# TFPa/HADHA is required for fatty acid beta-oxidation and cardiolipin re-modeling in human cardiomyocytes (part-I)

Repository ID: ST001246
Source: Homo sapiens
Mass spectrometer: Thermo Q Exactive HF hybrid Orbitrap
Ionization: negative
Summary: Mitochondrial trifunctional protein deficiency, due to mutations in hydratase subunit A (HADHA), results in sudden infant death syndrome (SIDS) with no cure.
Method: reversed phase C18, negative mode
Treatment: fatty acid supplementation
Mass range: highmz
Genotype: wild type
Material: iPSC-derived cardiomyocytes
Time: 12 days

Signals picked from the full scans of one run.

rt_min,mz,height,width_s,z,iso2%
4.80,1590.082,7.7e4,3,1,-
4.80,1494.045,5.5e4,2,1,-
4.80,1604.120,5.0e4,2,1,70
4.80,1725.109,4.0e4,2,1,-
4.80,1651.091,3.7e4,3,1,-
4.80,1405.028,3.6e4,3,1,-
4.80,1562.046,3.1e4,1,1,-
4.80,1824.135,3.0e4,2,1,65
4.80,1828.170,2.9e4,2,1,60
4.80,1527.091,2.9e4,2,-,-
4.80,1748.094,2.1e4,2,1,-
4.80,1569.088,1.2e5,3,-,-
4.80,1452.041,9.1e4,2,1,54
4.80,1635.076,5.4e4,2,1,66
4.80,1658.073,3.8e4,2,1,44
4.80,1687.106,3.4e4,2,1,-
4.80,1661.099,3.2e4,2,1,-
4.80,1534.038,2.5e4,2,1,104
4.80,1584.046,1.7e4,3,1,90
4.80,1631.054,1.7e4,2,1,97
4.80,1751.129,5.5e4,2,1,85
4.80,1616.072,3.5e4,2,1,-
4.80,1737.120,2.2e4,1,1,67
4.80,1680.095,1.9e4,2,-,-
4.81,1640.109,8.3e4,2,1,-
4.81,1548.079,8.1e4,3,1,66
4.81,1577.121,3.7e4,3,-,-
4.81,1654.125,6.8e4,3,1,-
4.81,1455.045,5.1e4,6,-,-
4.81,1496.149,4.5e4,5,-,-
4.81,1482.139,2.1e4,2,1,-
4.82,1598.094,1.1e5,3,1,79
4.82,1495.144,5.0e4,5,-,-
4.82,1456.047,4.0e4,6,-,-
4.82,1628.148,2.8e4,3,-,-
4.82,1477.025,2.6e4,4,-,-
4.82,1781.127,2.2e4,4,-,-
4.82,1931.394,2.2e4,3,-,-
4.82,1451.094,2.1e4,2,-,-
4.82,1227.749,1.8e4,2,1,46
4.83,1531.147,8.5e4,4,1,55
4.83,1969.389,5.7e4,3,-,-
4.83,1621.882,3.3e4,4,1,-
4.83,1497.152,2.0e4,5,1,-
4.83,1624.343,1.8e4,1,-,-
4.84,1780.129,1.9e4,5,-,-
4.84,1943.407,3.8e4,3,-,-
4.85,1554.634,1.9e4,3,-,-
4.85,1956.890,1.2e5,3,-,-
4.85,1944.404,1.0e5,3,-,-
4.85,1943.904,9.7e4,3,1,-
4.85,1591.621,6.4e4,3,2,-
4.85,1622.388,3.6e4,4,1,53
4.86,1552.628,2.8e4,3,2,-
4.86,1622.338,2.6e4,4,1,66
4.86,1566.615,2.1e4,3,1,-
4.86,1592.622,4.4e4,3,-,-
4.87,1918.901,3.0e4,3,2,-
4.87,1969.895,7.5e4,4,2,-
4.87,1945.398,7.2e4,4,-,-
4.87,1543.151,6.8e4,3,1,-
4.87,1931.889,4.5e4,4,2,-
4.87,1994.904,4.4e4,2,2,-
4.88,1540.139,7.4e4,2,1,40
4.88,1510.097,2.0e4,2,1,45
4.89,1945.897,7.7e4,4,-,-
4.89,1678.126,7.5e4,2,1,-
4.89,1538.127,5.2e4,2,1,-
4.89,1703.130,4.6e4,2,-,-
4.89,1653.113,3.8e4,2,-,-
4.89,1730.154,3.6e4,2,1,61
4.89,1716.140,2.8e4,2,1,79
4.89,1527.127,2.5e4,2,-,-
4.89,1920.392,2.4e4,5,-,-
4.89,1727.125,2.0e4,2,1,73
4.89,1490.126,2.0e4,2,1,-
4.89,1209.785,1.9e4,3,1,-
4.89,1544.086,5.0e4,3,1,-
4.89,1997.918,3.0e4,2,1,-
4.89,1531.074,2.1e4,2,-,-
4.89,1671.142,1.1e5,2,1,61
4.89,1618.100,8.9e4,2,-,-
4.89,1666.123,5.2e4,2,1,-
4.89,1997.416,4.7e4,3,1,-
4.89,1603.113,4.0e4,2,1,-
4.89,1525.090,3.0e4,1,-,-
4.89,1756.168,1.8e4,1,1,-
4.89,1521.166,1.8e4,1,-,-
4.90,1660.153,1.1e5,2,1,47
4.90,1971.905,1.1e5,3,1,15
4.90,1946.397,9.7e4,3,2,-
4.90,1972.408,8.7e4,2,1,8
4.90,1554.090,6.4e4,3,1,-
4.90,1693.145,5.8e4,2,1,-
4.90,1985.914,3.3e4,2,1,-
4.90,1566.160,3.0e4,2,1,-
4.90,1579.122,2.8e4,1,-,-
4.90,1616.100,2.8e4,2,1,-
4.90,1742.152,2.0e4,2,1,51
4.90,1985.414,6.0e4,2,1,-
